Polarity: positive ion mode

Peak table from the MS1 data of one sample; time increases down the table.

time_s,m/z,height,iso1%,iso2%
342,215.092,5.3e3,-,-
343,257.979,3.0e3,-,-
343,284.292,1.2e4,-,-
344,300.289,2.1e4,18,-
344,322.270,8.6e3,19,-
344,61.008,7.8e3,-,-
344,252.269,5.6e3,-,-
344,266.284,4.8e3,-,-
344,264.268,3.6e3,-,-
344,219.899,3.1e3,-,-
344,272.933,8.0e3,-,-
344,264.271,3.8e3,-,-
344,229.142,3.8e3,-,-
344,149.059,8.7e3,-,-
344,441.212,3.4e3,-,-
345,441.205,2.9e3,-,-
345,606.553,2.7e3,-,-
345,625.245,2.6e3,38,-
345,414.757,2.7e3,-,-
345,478.290,7.2e3,-,-
345,273.955,2.8e3,-,-
346,416.338,1.3e4,26,-
346,363.147,4.3e3,-,-
346,257.979,2.6e3,-,-
346,272.936,7.6e3,-,-
346,447.181,4.7e3,-,-
346,490.222,3.4e3,-,-
346,311.256,2.8e3,-,-
347,374.322,5.4e3,-,-
347,245.615,4.5e3,-,-
347,474.260,3.2e3,-,-
347,325.197,6.1e3,20,-
347,174.127,3.9e3,-,-
347,242.285,8.6e3,-,-
348,242.282,7.7e3,-,-
348,516.305,1.2e4,24,-
348,578.277,7.0e3,31,-
348,308.617,4.2e3,38,-
348,275.644,2.9e3,-,-
348,231.907,5.6e3,-,-
348,308.613,4.1e3,-,-
348,217.107,3.2e3,-,-
349,482.326,5.9e3,29,-
350,304.299,1.5e4,21,-
350,258.278,1.1e4,-,-
350,257.975,2.7e3,-,-
351,277.236,1.0e4,-,-
351,498.354,3.0e3,-,-
351,315.194,2.9e3,-,-
351,322.294,6.3e3,26,-
351,399.769,4.1e3,-,-
351,321.261,1.8e4,-,-
352,527.131,1.1e4,25,12
352,325.198,6.9e3,20,12
352,256.299,5.2e3,21,-
352,366.320,4.1e3,-,-
352,511.157,1.7e4,26,-
352,302.215,5.5e3,-,-
352,229.142,3.4e3,-,-
352,272.933,7.3e3,-,-
352,659.247,4.2e3,33,-
352,643.279,2.9e3,34,-
353,337.273,8.0e3,-,-
353,385.274,3.3e3,24,-
353,478.293,1.4e4,24,-
353,526.296,8.9e3,30,12
353,355.208,3.8e3,-,-
353,415.353,1.5e4,24,-
353,272.936,7.1e3,-,-
354,361.272,1.0e4,29,-
354,200.200,3.4e3,-,-
354,524.272,2.9e3,-,-
354,273.955,2.6e3,-,-
354,604.294,6.5e3,34,-
354,568.340,6.4e3,30,-
354,271.656,3.5e3,50,-
354,542.321,1.4e4,27,-
354,321.623,5.1e3,-,-
354,497.197,3.6e3,-,-
354,319.191,3.4e3,-,-
354,240.099,3.3e3,-,-
354,621.282,3.0e3,-,-
355,810.599,2.8e3,-,-
355,291.646,7.1e3,38,-
355,282.907,3.8e3,-,-
355,354.288,3.0e3,-,-
355,133.062,2.8e3,-,-
355,566.322,2.8e3,-,-
356,291.196,6.4e3,-,-
356,231.910,5.5e3,-,-
356,257.975,2.9e3,-,-
356,442.353,5.6e3,-,-
356,437.189,3.9e3,-,-
356,790.554,3.6e3,-,-
356,272.933,7.7e3,-,-
356,761.585,4.5e3,-,-
356,440.275,3.3e3,-,-
356,234.040,2.8e3,-,-
356,257.979,2.6e3,-,-
357,278.027,2.6e3,-,-
357,239.966,7.8e3,-,-
357,236.999,4.2e3,-,-
357,370.354,7.2e3,-,-
357,260.641,1.8e4,28,-
357,302.615,2.9e3,-,-
357,359.243,2.6e3,-,-
358,566.276,4.7e3,28,-
358,503.188,4.9e3,21,-
358,548.274,3.8e3,35,-
358,521.195,3.8e3,-,-
358,564.241,2.6e3,-,-
358,282.625,3.5e3,-,-
359,303.648,1.8e4,31,-
359,579.292,1.1e4,28,-
359,635.250,1.0e4,29,-
359,302.215,7.7e3,-,-
359,561.279,3.5e3,-,-
359,619.283,7.4e3,30,-
359,318.130,4.8e3,32,-
360,473.198,2.0e4,18,-
360,258.623,1.5e4,29,-
360,337.274,1.4e4,21,-
360,500.273,1.4e4,-,-
360,516.240,1.1e4,28,-
360,497.197,1.0e4,25,-
360,524.272,9.8e3,-,-
360,460.279,7.4e3,23,-
360,349.102,5.0e3,41,-
360,125.086,3.8e3,-,-
360,229.143,3.6e3,-,-
360,659.250,2.0e4,33,-
360,479.185,1.3e4,-,-
360,361.274,1.1e4,28,-
360,270.622,9.2e3,-,-
360,540.238,5.7e3,28,-
360,455.187,5.2e3,24,-
360,643.280,1.7e4,29,-
360,518.790,2.6e3,-,-
361,188.918,1.0e4,-,-
361,231.908,8.6e3,-,-
361,100.111,4.7e3,-,-
361,216.955,2.8e3,-,-
361,330.127,1.8e4,-,-
361,627.296,1.2e4,-,-
361,457.401,1.1e4,25,-
361,542.558,9.6e3,-,-
361,530.290,4.7e3,56,-
361,582.294,4.7e3,-,-
361,518.295,3.8e3,-,-
361,558.293,1.7e4,24,-
361,483.248,1.5e4,-,-
361,459.355,1.4e4,-,-
361,520.873,1.3e4,-,-
361,313.634,1.0e4,39,-
361,628.293,1.0e4,23,-
361,551.312,8.4e3,52,-
361,330.624,7.2e3,-,-
361,588.313,6.9e3,36,-
361,589.791,5.1e3,25,-
361,319.194,5.1e3,17,-
361,283.661,4.7e3,-,-
361,544.578,4.2e3,-,-
361,550.302,4.1e3,-,-
361,645.281,4.0e3,-,-
361,240.099,4.0e3,-,-
361,531.323,3.3e3,80,-
361,626.278,3.2e3,-,-
361,372.528,3.0e3,65,-
361,308.622,2.9e3,-,-
361,610.311,2.8e3,-,-
361,507.242,2.8e3,-,-
361,689.257,2.7e3,-,-
362,279.092,9.9e3,-,-
362,283.657,4.0e3,-,-
362,333.622,3.8e3,42,-
362,782.563,3.6e3,46,-
362,316.611,2.6e3,-,-
362,327.075,4.9e3,24,-
362,436.282,4.0e3,-,-
363,236.999,3.8e3,-,-
363,472.342,1.4e4,29,-
364,217.104,3.4e3,-,-
364,313.234,3.3e3,-,-
364,289.153,3.5e3,-,-
364,169.046,2.7e3,-,-
365,126.994,4.3e3,-,-
365,256.958,3.1e3,-,-
366,370.355,6.9e3,-,-
366,126.990,4.1e3,-,-
366,229.139,3.8e3,-,-
366,606.552,2.6e3,-,-
366,466.293,7.7e3,24,-
366,386.326,6.9e3,24,-
366,218.151,3.9e3,-,-
366,266.247,2.9e3,-,-
366,231.907,4.9e3,-,-
366,354.283,3.0e3,-,-
367,272.936,7.0e3,-,-
367,229.142,3.8e3,-,-
367,468.345,2.7e3,-,-
